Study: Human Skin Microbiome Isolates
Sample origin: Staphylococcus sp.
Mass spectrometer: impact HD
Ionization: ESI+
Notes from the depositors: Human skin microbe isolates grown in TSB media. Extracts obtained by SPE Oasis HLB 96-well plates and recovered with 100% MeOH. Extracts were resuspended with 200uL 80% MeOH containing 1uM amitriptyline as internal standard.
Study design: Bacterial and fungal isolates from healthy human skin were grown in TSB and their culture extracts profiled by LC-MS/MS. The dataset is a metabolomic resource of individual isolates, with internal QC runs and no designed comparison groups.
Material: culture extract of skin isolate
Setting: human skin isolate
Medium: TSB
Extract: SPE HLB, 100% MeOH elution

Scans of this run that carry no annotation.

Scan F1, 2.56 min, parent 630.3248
BIG PEAKS, 40-100%: [244.1120]
MID-SIZE PEAKS, 10-40%: [147.0498	245.1147	630.3239]
SMALL PEAKS, 0-10%: [120.0502	129.0731	130.0208	217.1087	222.1048	227.0842	240.1168	337.1759	341.1720	359.1981	369.1831	370.1856	387.1946	388.1972	391.1893	392.1920	456.2555	484.2504]

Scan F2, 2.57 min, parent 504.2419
BIG PEAKS, 40-100%: [244.1113]
MID-SIZE PEAKS, 10-40%: [70.0266	86.0608	110.0399	129.0722	130.0213	136.0474	147.0499	227.0856	233.1107	245.1131]
SMALL PEAKS, 0-10%: [84.0445	120.0499	181.0743	213.0674	215.1196	234.1137	235.0968	261.1060	406.2234	407.1847	502.2702]

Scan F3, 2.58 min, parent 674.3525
BIG PEAKS, 40-100%: [244.1121]
MID-SIZE PEAKS, 10-40%: [147.0497	233.1107	245.1152	504.2416]
SMALL PEAKS, 0-10%: [70.0264	130.0208	136.0478	143.0907	171.0894	227.0844	234.1142	246.1170	261.1075	262.1111	268.1506	407.1848	408.1879	505.2450	674.3527]

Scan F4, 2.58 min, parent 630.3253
BIG PEAKS, 40-100%: [244.1122]
MID-SIZE PEAKS, 10-40%: [147.0498	245.1143	630.3244]
SMALL PEAKS, 0-10%: [70.0263	120.0506	129.0733	130.0211	217.1022	222.1059	227.0846	240.1170	337.1758	341.1718	359.1981	369.1829	370.1868	387.1949	388.1978	391.1890	392.1934	484.2525]

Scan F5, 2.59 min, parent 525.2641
BIG PEAKS, 40-100%: [244.1120]
MID-SIZE PEAKS, 10-40%: [147.0495	227.0842	245.1151]
SMALL PEAKS, 0-10%: [70.0264	84.0089	86.0610	110.0389	115.0553	129.0731	130.0208	136.0477	148.0525	183.1262	198.1030	211.1234	217.1000	226.1004	228.0879	254.1328	314.1577	357.2033]

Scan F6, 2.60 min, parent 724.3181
BIG PEAKS, 40-100%: [428.2074]
MID-SIZE PEAKS, 10-40%: [331.1494	429.2101	437.1965]
SMALL PEAKS, 0-10%: [185.0687	216.0795	217.0628	226.1000	244.1125	253.1028	267.1004	288.1050	295.0981	314.1534	323.1586	328.1539	332.1513	341.1716	392.1562	430.2137	438.2025	722.3214]

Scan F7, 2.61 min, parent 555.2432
BIG PEAKS, 40-100%: [245.0961]
MID-SIZE PEAKS, 10-40%: [70.0263	120.0504	136.0477	246.0988	283.1296]
SMALL PEAKS, 0-10%: [121.0536	137.0509	147.0498	148.0338	199.0870	227.0843	244.1119	247.1016	284.1333	311.1259	408.1686]

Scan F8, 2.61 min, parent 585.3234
BIG PEAKS, 40-100%: [227.0841	344.1712]
MID-SIZE PEAKS, 10-40%: [70.0263	86.0607	131.0894	197.1069	199.0864	226.1003	229.0992	242.1328	247.1124	345.1742	486.2513	585.3220]
SMALL PEAKS, 0-10%: [169.1093	183.0900	198.1028	208.0778	225.1043	228.0872	325.1760	339.1922]

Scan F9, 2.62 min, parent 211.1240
BIG PEAKS, 40-100%: [138.0999	154.0476	211.1241]
MID-SIZE PEAKS, 10-40%: [70.0264	86.0608	98.0263	114.0602	153.0398	155.1286	183.1264]
SMALL PEAKS, 0-10%: [110.0279	111.9953	126.0492	126.0979	127.0578	137.0430	139.1045	155.0529	166.0977	167.1292	184.1308	194.0955]

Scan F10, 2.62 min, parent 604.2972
BIG PEAKS, 40-100%: [136.0476	169.1094	197.1074	227.0842	233.1106	261.1078	326.1598	360.1823	489.2302	604.2966]
MID-SIZE PEAKS, 10-40%: [70.0264	116.0396	229.0996	234.1136	245.0961	262.1110	327.1627	342.1711	361.1857	441.2284	461.2339	490.2332]

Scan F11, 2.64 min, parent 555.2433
BIG PEAKS, 40-100%: [244.1121	245.0965]
MID-SIZE PEAKS, 10-40%: [120.0504	136.0475	147.0497	183.1267	211.1242	553.3324]
SMALL PEAKS, 0-10%: [70.0264	130.0209	148.0345	169.1097	197.1072	212.1272	227.0842	246.0997	283.1302	284.1331	292.1883	310.2004	343.1864	440.2440]

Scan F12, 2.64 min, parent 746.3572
BIG PEAKS, 40-100%: [217.1143	244.1485	682.3570	746.3563]
MID-SIZE PEAKS, 10-40%: [226.1365	259.0590	488.2827	683.3602]
SMALL PEAKS, 0-10%: [70.0263	129.0732	147.0863	218.1174	245.1111	245.1518	292.1158	328.1212	356.1179	411.1950	475.1967	489.2854	503.1929	684.3633]

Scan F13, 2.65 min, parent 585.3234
BIG PEAKS, 40-100%: [199.0866	227.0844	344.1716]
MID-SIZE PEAKS, 10-40%: [70.0265	86.0609	110.0393	129.0729	131.0882	147.0494	183.0901	183.1264	197.1077	217.0999	226.1008	228.0890	229.0998	229.1352	242.1330	244.1109	247.1127	314.1585	345.1732]

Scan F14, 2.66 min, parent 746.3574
BIG PEAKS, 40-100%: [217.1143	244.1488	682.3574	746.3569]
MID-SIZE PEAKS, 10-40%: [226.1367	245.1517	259.0590	475.1967	488.2829	683.3610]
SMALL PEAKS, 0-10%: [70.0263	129.0733	147.0863	167.0575	195.0551	218.1175	245.1112	292.1160	328.1216	356.1181	411.1960	684.3635]

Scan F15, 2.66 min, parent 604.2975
BIG PEAKS, 40-100%: [136.0475	169.1095	197.1073	227.0842	233.1105	261.1075	326.1595	489.2305	604.2969]
MID-SIZE PEAKS, 10-40%: [70.0265	116.0395	228.0872	229.0997	234.1132	245.0966	262.1107	327.1624	342.1704	360.1822	441.2283	461.2341	490.2330]

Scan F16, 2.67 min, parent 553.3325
BIG PEAKS, 40-100%: [244.1120	245.0963]
MID-SIZE PEAKS, 10-40%: [70.0263	120.0503	136.0474	147.0495	183.1264	211.1241	283.1294]
SMALL PEAKS, 0-10%: [110.0396	121.0534	130.0205	148.0341	169.1085	197.1059	212.1265	227.0846	246.0995	284.1338	310.1998	343.1869	553.3320]

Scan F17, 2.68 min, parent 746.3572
BIG PEAKS, 40-100%: [217.1141	244.1486	682.3568	746.3564]
MID-SIZE PEAKS, 10-40%: [218.1177	226.1366	245.1520	259.0587	356.1176	488.2823	683.3598]
SMALL PEAKS, 0-10%: [70.0263	129.0732	147.0861	167.0575	195.0548	245.1115	292.1154	328.1223	411.1966	475.1964	684.3644]

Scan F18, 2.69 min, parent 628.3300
BIG PEAKS, 40-100%: [284.1101	415.2112]
MID-SIZE PEAKS, 10-40%: [155.0559	186.1014	217.0987	243.1169	283.1145	285.1134	416.2147]
SMALL PEAKS, 0-10%: [70.0264	127.0571	187.0488	197.1070	214.0987	244.1171	255.1180	256.1139	261.1285	302.1222	318.1544	396.2039	397.2009]

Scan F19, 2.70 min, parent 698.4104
BIG PEAKS, 40-100%: [183.1269	211.1242	217.0987	312.1790	318.1537	528.3002]
MID-SIZE PEAKS, 10-40%: [129.0730	199.0868	215.1197	230.0951	244.1122	268.1497	294.1677	313.1833	383.2207	482.2927	529.3037]
SMALL PEAKS, 0-10%: [70.0267	171.0884	218.1018	314.1577	415.2108]

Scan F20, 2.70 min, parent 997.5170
BIG PEAKS, 40-100%: [474.2050	684.3480	997.5171]
MID-SIZE PEAKS, 10-40%: [314.1602	475.2078	656.3519	685.3511]
SMALL PEAKS, 0-10%: [217.0980	230.0947	266.1100	315.1603	346.1408	363.1692	415.2111	428.2085	446.2090	476.2579	524.3040	571.2601	572.2634	657.3560	686.3527]

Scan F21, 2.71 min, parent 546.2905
BIG PEAKS, 40-100%: [233.1105	261.1073]
MID-SIZE PEAKS, 10-40%: [70.0264	116.0397	136.0478	143.0908	215.1197	234.1135	279.1195	376.1777]
SMALL PEAKS, 0-10%: [86.0607	155.0558	171.0888	195.0909	199.0868	227.0842	262.1101	268.1498	272.1454	280.1230	326.1594	377.1809]

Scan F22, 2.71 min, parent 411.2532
BIG PEAKS, 40-100%: [153.0762	169.1092	215.1192	298.1624]
MID-SIZE PEAKS, 10-40%: [70.0265	112.0805	139.0952	141.1111	154.0790	181.0741	197.1072	216.1230]
SMALL PEAKS, 0-10%: [86.0604	98.0629	113.0393	167.0928	170.1127	182.0774	195.0914	198.1097	199.0862	299.1658]

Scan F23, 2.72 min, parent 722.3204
BIG PEAKS, 40-100%: [428.2074]
MID-SIZE PEAKS, 10-40%: [331.1501	429.2098]
SMALL PEAKS, 0-10%: [195.0913	203.0970	216.0776	217.0626	226.1002	234.0909	244.1122	267.1010	295.0975	314.1581	323.1595	328.1547	332.1519	341.1718	392.1559	393.1584	410.1955	430.2133	722.3199]

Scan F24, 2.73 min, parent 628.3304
BIG PEAKS, 40-100%: [190.1007	245.0962	415.2114]
MID-SIZE PEAKS, 10-40%: [155.0556	191.1035	217.0984	255.1174	283.1145	284.1106	353.1763	416.2145]
SMALL PEAKS, 0-10%: [70.0264	186.1012	187.0492	243.1167	244.1135	246.0990	256.1154	285.1135	302.1226	354.1783	396.2044]

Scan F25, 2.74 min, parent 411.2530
BIG PEAKS, 40-100%: [153.0763	169.1094	215.1193]
MID-SIZE PEAKS, 10-40%: [70.0264	98.0628	112.0808	141.1112	154.0795	181.0742	197.1071	216.1223	298.1629]
SMALL PEAKS, 0-10%: [86.0604	113.0394	142.1140	167.0569	170.1130	182.0777	198.1101	199.0873	255.1190	299.1658]

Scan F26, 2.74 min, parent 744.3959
BIG PEAKS, 40-100%: [244.1121]
MID-SIZE PEAKS, 10-40%: [114.0601	213.1402	233.1105	241.1372	245.1152	504.2416]
SMALL PEAKS, 0-10%: [147.0499	214.1433	227.0843	242.1406	261.1076	284.1098	338.1965	383.1831	397.2010	407.1850	496.2723	501.2664	505.2447	742.3994	744.3952]

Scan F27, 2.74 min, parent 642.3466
BIG PEAKS, 40-100%: [226.1000	355.1514	472.2354]
MID-SIZE PEAKS, 10-40%: [70.0263	115.0556	198.1028	227.1028	245.0965	357.1680	455.2085	473.2379]
SMALL PEAKS, 0-10%: [143.0902	211.1248	217.0997	229.0996	244.1121	258.0927	314.1577	356.1547	358.1587	375.1785	454.2230]

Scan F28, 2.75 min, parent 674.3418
BIG PEAKS, 40-100%: [206.0973]
MID-SIZE PEAKS, 10-40%: [135.0396	169.1092	197.1073	207.1010	227.0845	303.1572	326.1599	331.1541	430.2267	441.2287	559.2733	674.3411]
SMALL PEAKS, 0-10%: [126.0255	217.1055	245.0975	327.1630	332.1564	431.2299	442.2313	527.2794	560.2771]

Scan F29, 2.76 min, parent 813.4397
BIG PEAKS, 40-100%: [217.1002	312.1798	318.1545	528.3002	597.3231]
MID-SIZE PEAKS, 10-40%: [183.1267	211.1245	244.1119	286.1261	294.1682	313.1829	314.1947	383.1844	496.2730	498.2521	529.3035	598.3259	752.3994	813.4395]
SMALL PEAKS, 0-10%: [187.0493	319.1571	510.2892]

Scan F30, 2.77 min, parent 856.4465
BIG PEAKS, 40-100%: [284.1100	397.2007	643.3301]
MID-SIZE PEAKS, 10-40%: [369.2047	398.2033	496.2732	610.3197	644.3330	856.4460]
SMALL PEAKS, 0-10%: [155.0557	186.1012	214.0992	230.0951	256.1134	285.1137	370.2079	468.2775	497.2324	497.2742	611.3195	645.3350	709.3895]

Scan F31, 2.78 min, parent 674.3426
BIG PEAKS, 40-100%: [206.0973	546.3243	629.3641]
MID-SIZE PEAKS, 10-40%: [169.1103	197.1073	217.1110	226.0995	227.0838	244.1118	245.1078	326.1594	331.1551	403.2606	430.2252	441.2268	527.2789	547.3262	630.3680	657.3602	658.3625]
SMALL PEAKS, 0-10%: [230.0957	528.3051]

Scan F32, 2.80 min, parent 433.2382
BIG PEAKS, 40-100%: [263.1233]
MID-SIZE PEAKS, 10-40%: [70.0263	143.0901	264.1267]
SMALL PEAKS, 0-10%: [72.0424	86.0605	110.0389	111.0597	120.0503	129.0734	141.0747	144.0928	166.0619	167.1299	169.0730	171.0886	217.1139	244.1137	265.1273	334.1652]

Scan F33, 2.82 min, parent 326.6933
BIG PEAKS, 40-100%: [147.0497	169.1094	185.1425	244.1120]
MID-SIZE PEAKS, 10-40%: [70.0263	72.0422	86.0608	128.0775	130.0208	197.1072	213.1399	227.0840	245.1150]
SMALL PEAKS, 0-10%: [84.0082	115.0552	170.1123	183.1266	186.1460	211.1242	214.1432	282.2030	310.2000]

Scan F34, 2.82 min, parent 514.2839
BIG PEAKS, 40-100%: [229.1363]
MID-SIZE PEAKS, 10-40%: [159.0514	187.0492	230.1392]
SMALL PEAKS, 0-10%: [70.0264	72.0425	86.0606	160.0542	169.1093	183.1265	188.0519	197.1064	231.1420	241.1012	286.1265	328.2108	512.3152]

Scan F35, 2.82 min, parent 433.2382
BIG PEAKS, 40-100%: [263.1234]
MID-SIZE PEAKS, 10-40%: [70.0263	264.1266]
SMALL PEAKS, 0-10%: [72.0432	86.0604	110.0390	111.0596	116.0398	120.0503	129.0724	141.0746	143.0908	166.0615	167.1319	169.0734	171.0883	173.0691	201.1023	217.1167	245.1101	265.1303	334.1638]

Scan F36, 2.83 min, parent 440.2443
BIG PEAKS, 40-100%: [70.0263	86.0607	110.0393	120.0499	129.0731	142.0951	167.1299	183.1271	199.1231	200.1192	215.1196	217.1122	227.0853	244.1122	245.1114]
MID-SIZE PEAKS, 10-40%: [136.0469	141.0744	147.0497	155.0921	183.0897	199.0864	227.1195]

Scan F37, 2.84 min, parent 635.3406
BIG PEAKS, 40-100%: [217.1004	314.1589]
MID-SIZE PEAKS, 10-40%: [315.1616]
SMALL PEAKS, 0-10%: [70.0263	86.0605	126.0258	181.0741	183.1266	195.0912	196.0390	209.0717	211.1243	218.1026	245.1111	259.0590	277.0712	294.1679	296.1472	360.1820	391.2252	419.2227	427.2489]

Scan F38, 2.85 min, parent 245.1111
BIG PEAKS, 40-100%: [120.0503	154.0478]
MID-SIZE PEAKS, 10-40%: [70.0263	153.0397	172.0884]
SMALL PEAKS, 0-10%: [91.0193	98.0262	103.0215	105.0371	111.9951	121.0537	125.0409	126.0495	131.0204	137.0434	148.0502	155.0509	170.0726	173.0931	200.0863	217.1137	245.1114]

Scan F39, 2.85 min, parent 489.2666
BIG PEAKS, 40-100%: [136.0475	229.1365]
MID-SIZE PEAKS, 10-40%: [70.0264	120.0498	183.1261	211.1234	215.1193	230.1395	233.1103	235.1267	245.1109]
SMALL PEAKS, 0-10%: [86.0604	110.0400	116.0394	129.0727	137.0504	147.0502	217.1146	244.1119	261.1081	263.1233	279.1181]

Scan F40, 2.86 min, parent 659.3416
BIG PEAKS, 40-100%: [245.0969]
MID-SIZE PEAKS, 10-40%: [217.1143	246.1003	489.2303]
SMALL PEAKS, 0-10%: [70.0263	120.0508	143.0909	169.0731	171.0890	218.1177	247.1018	268.1503	273.1451	316.1538	387.2308	392.1737	393.1772	415.2267	490.2335	560.2703	657.3235	659.3403]

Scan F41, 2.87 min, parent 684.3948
BIG PEAKS, 40-100%: [230.0953	243.1170	356.2083]
MID-SIZE PEAKS, 10-40%: [215.1197	231.0983	244.1200	357.2114	455.2807]
SMALL PEAKS, 0-10%: [70.0265	86.0608	133.0324	185.1425	213.0675	213.1401	328.2118	329.1707	342.1919	427.2849	456.2839	681.3231	682.3267	684.3937]

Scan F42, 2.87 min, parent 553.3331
BIG PEAKS, 40-100%: [212.0830	229.1366]
MID-SIZE PEAKS, 10-40%: [70.0263	183.1266	184.0859	211.1243	230.1396	309.1339	325.1756	343.1865	440.2438	553.3314]
SMALL PEAKS, 0-10%: [86.0607	167.0574	195.0548	213.0871	239.1218	245.0955	267.1183	308.1491	326.1619	441.2473]

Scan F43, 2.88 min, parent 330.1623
BIG PEAKS, 40-100%: [70.0263	171.0890	217.1142	245.0973]
MID-SIZE PEAKS, 10-40%: [72.0425	120.0505	130.0208	141.0746	143.0910	148.0340	169.0727	169.1092	218.1164	225.0791	227.0849	268.1503]
SMALL PEAKS, 0-10%: [84.0082	102.0219	110.0391	116.0397	246.1002	316.1527]

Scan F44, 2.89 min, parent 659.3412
BIG PEAKS, 40-100%: [245.0969]
MID-SIZE PEAKS, 10-40%: [217.1142	246.1004	489.2303]
SMALL PEAKS, 0-10%: [70.0264	120.0503	143.0907	169.0730	171.0888	218.1179	247.1016	268.1506	269.1531	273.1446	316.1534	387.2308	392.1739	393.1773	415.2275	490.2339	560.2693	657.3237]

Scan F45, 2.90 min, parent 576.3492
BIG PEAKS, 40-100%: [183.1267	211.1245	223.1367	244.1125	251.1338]
MID-SIZE PEAKS, 10-40%: [110.0394	116.0399	147.0499	178.1110	212.1279	224.1389	229.1362	252.1366	326.1962	461.2825	576.3491]
SMALL PEAKS, 0-10%: [70.0262	138.0382	184.1302	206.1084	219.0934	327.1985]

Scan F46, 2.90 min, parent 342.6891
BIG PEAKS, 40-100%: [86.0607	215.1196	243.1169]
MID-SIZE PEAKS, 10-40%: [70.0262	133.0322	183.0900	213.0674	230.0958	244.1189]
SMALL PEAKS, 0-10%: [72.0426	84.0087	102.0212	110.0392	116.0404	183.1261	185.0502	185.1425	197.1073	211.1242	214.0706	216.1243	340.1757]

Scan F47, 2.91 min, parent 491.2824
BIG PEAKS, 40-100%: [136.0476	229.1363]
MID-SIZE PEAKS, 10-40%: [70.0264	183.1263	230.1394	235.1262	245.1115]
SMALL PEAKS, 0-10%: [72.0425	120.0507	137.0512	183.0534	190.1003	199.0864	217.1143	227.0840	229.1011	236.1289	246.1149	263.1241	266.0977	344.1703	351.1929]

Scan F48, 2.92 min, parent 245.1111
BIG PEAKS, 40-100%: [120.0505	154.0477]
MID-SIZE PEAKS, 10-40%: [70.0266	98.0262	103.0214	153.0397	172.0881	245.1111]
SMALL PEAKS, 0-10%: [91.0196	104.0252	105.0362	111.9957	121.0534	125.0411	126.0487	131.0211	137.0437	148.0488	155.0500	173.0910	217.1140	228.0836]

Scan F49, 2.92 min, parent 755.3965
BIG PEAKS, 40-100%: [212.0832	229.1364	440.2443]
MID-SIZE PEAKS, 10-40%: [184.0854	230.1397	244.1120	441.2474]
SMALL PEAKS, 0-10%: [70.0264	86.0606	167.0571	195.0554	213.0858	226.1003	309.1365	316.1383	343.1875	413.1958	423.2180	510.2162	527.2419	553.3322	755.3950]

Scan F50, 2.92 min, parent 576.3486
BIG PEAKS, 40-100%: [110.0394	183.1264	211.1244	223.1366	244.1123	251.1336]
MID-SIZE PEAKS, 10-40%: [70.0266	116.0395	147.0498	178.1106	191.0965	212.1279	219.0937	224.1393	229.1360	252.1364	326.1958	461.2815	576.3470]
SMALL PEAKS, 0-10%: [120.0504	138.0383	184.1297]

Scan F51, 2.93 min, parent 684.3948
BIG PEAKS, 40-100%: [230.0951	243.1168	356.2082]
MID-SIZE PEAKS, 10-40%: [215.1196	231.0800	244.1180	357.2113	455.2804]
SMALL PEAKS, 0-10%: [70.0263	86.0608	185.1425	197.1086	212.0831	213.0674	213.1399	229.1370	328.2113	329.1712	342.1917	427.2845	440.2433	456.2834]

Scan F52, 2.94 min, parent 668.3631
BIG PEAKS, 40-100%: [212.0832	229.1365]
MID-SIZE PEAKS, 10-40%: [184.0854	230.1397	440.2444	441.2476]
SMALL PEAKS, 0-10%: [70.0264	167.0573	183.1265	195.0550	201.1028	213.0860	229.1015	264.1192	267.1191	292.1160	309.1349	326.1602	327.1597	343.1874	377.2097	423.2176]

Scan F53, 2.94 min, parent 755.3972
BIG PEAKS, 40-100%: [212.0831	229.1364	244.1121	440.2444]
MID-SIZE PEAKS, 10-40%: [184.0858	230.1395	301.1375	441.2472]
SMALL PEAKS, 0-10%: [70.0265	86.0602	167.0571	195.0556	201.1029	213.0854	226.1005	230.0949	243.1167	245.1138	309.1371	316.1389	343.1879	527.2446]

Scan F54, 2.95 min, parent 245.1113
BIG PEAKS, 40-100%: [120.0505	154.0478]
MID-SIZE PEAKS, 10-40%: [70.0263	98.0260	103.0212	153.0400	172.0880]
SMALL PEAKS, 0-10%: [91.0192	93.0354	105.0374	111.9958	121.0540	125.0410	126.0491	131.0208	137.0433	148.0488	155.0507	173.0913	217.1151	228.0819	245.1097]

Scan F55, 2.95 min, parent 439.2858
BIG PEAKS, 40-100%: [229.1364	326.1958]
MID-SIZE PEAKS, 10-40%: [70.0262	86.0608	183.1266	211.1250	230.1395	327.1987]
SMALL PEAKS, 0-10%: [98.0264	110.0391	116.0389	120.0506	126.0254	129.0731	142.0956	167.0578	167.0934	184.1297	195.0905	212.1265	215.1192	328.2004]

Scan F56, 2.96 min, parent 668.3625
BIG PEAKS, 40-100%: [212.0831	229.1362]
MID-SIZE PEAKS, 10-40%: [184.0856	201.1025	230.1395	440.2439]
SMALL PEAKS, 0-10%: [70.0266	167.0574	183.1269	195.0552	213.0858	229.1009	243.1169	244.1136	245.0969	264.1179	309.1353	326.1594	343.1864	423.2170	441.2472	601.2949]

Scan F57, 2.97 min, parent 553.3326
BIG PEAKS, 40-100%: [229.1363	326.1958]
MID-SIZE PEAKS, 10-40%: [200.1185	230.1392	327.1991]
SMALL PEAKS, 0-10%: [70.0261	86.0604	98.0258	110.0394	126.0254	141.0746	155.0924	167.0935	183.0903	183.1263	195.0914	201.1213	228.1159	231.1421	244.1125	325.1754	328.2013]

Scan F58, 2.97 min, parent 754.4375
BIG PEAKS, 40-100%: [156.1129	230.0955	313.1637	426.2535	525.3253]
MID-SIZE PEAKS, 10-40%: [285.1671	314.1667	427.2569	526.3285]
SMALL PEAKS, 0-10%: [157.1159	213.0674	229.1362	231.0979	244.1132	245.0975	286.1696	315.1684	329.1711	428.2594	497.3289	527.3317	754.4367]

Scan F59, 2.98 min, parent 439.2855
BIG PEAKS, 40-100%: [229.1364	326.1955]
MID-SIZE PEAKS, 10-40%: [70.0265	86.0606	183.1266	211.1242	230.1395	327.1996]
SMALL PEAKS, 0-10%: [98.0262	110.0396	116.0393	120.0504	126.0253	129.0731	142.0949	167.0934	184.1287	185.1419	195.0910	212.1254	213.1038	215.1204]

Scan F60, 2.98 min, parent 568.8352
BIG PEAKS, 40-100%: [230.0954]
MID-SIZE PEAKS, 10-40%: [213.0670	226.0999	231.0981	339.1920	468.2407]
SMALL PEAKS, 0-10%: [70.0264	86.0604	129.0733	133.0323	143.0909	171.0893	173.1051	198.1035	227.1013	243.1185	258.1295	329.1709	340.1929	440.2451	469.2448	553.3324]

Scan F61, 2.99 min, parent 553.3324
BIG PEAKS, 40-100%: [229.1363	326.1958]
MID-SIZE PEAKS, 10-40%: [200.1184	230.1395	327.1991]
SMALL PEAKS, 0-10%: [70.0265	86.0607	98.0265	126.0253	141.0747	155.0921	167.0932	183.0908	183.1259	195.0914	201.1215	213.1031	228.1159	231.1424	266.1356	325.1750	328.2016]

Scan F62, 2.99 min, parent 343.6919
BIG PEAKS, 40-100%: [70.0264	169.0840	214.1102	229.1361]
MID-SIZE PEAKS, 10-40%: [112.0555	120.0504	127.0573	142.0697	155.0559	157.0831	186.1125	197.0822	215.1121	217.1145	311.1704]
SMALL PEAKS, 0-10%: [140.0543	154.0718	183.1265	230.1395	274.1410	294.1429	310.1867]

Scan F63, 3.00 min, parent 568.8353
BIG PEAKS, 40-100%: [230.0951]
MID-SIZE PEAKS, 10-40%: [213.0672	226.0999	231.0976	339.1922	468.2404]
SMALL PEAKS, 0-10%: [70.0265	86.0600	129.0730	133.0326	136.0477	143.0905	169.1097	171.0882	183.1255	197.1068	198.1033	229.1362	243.1186	244.1136	258.1298	469.2384]
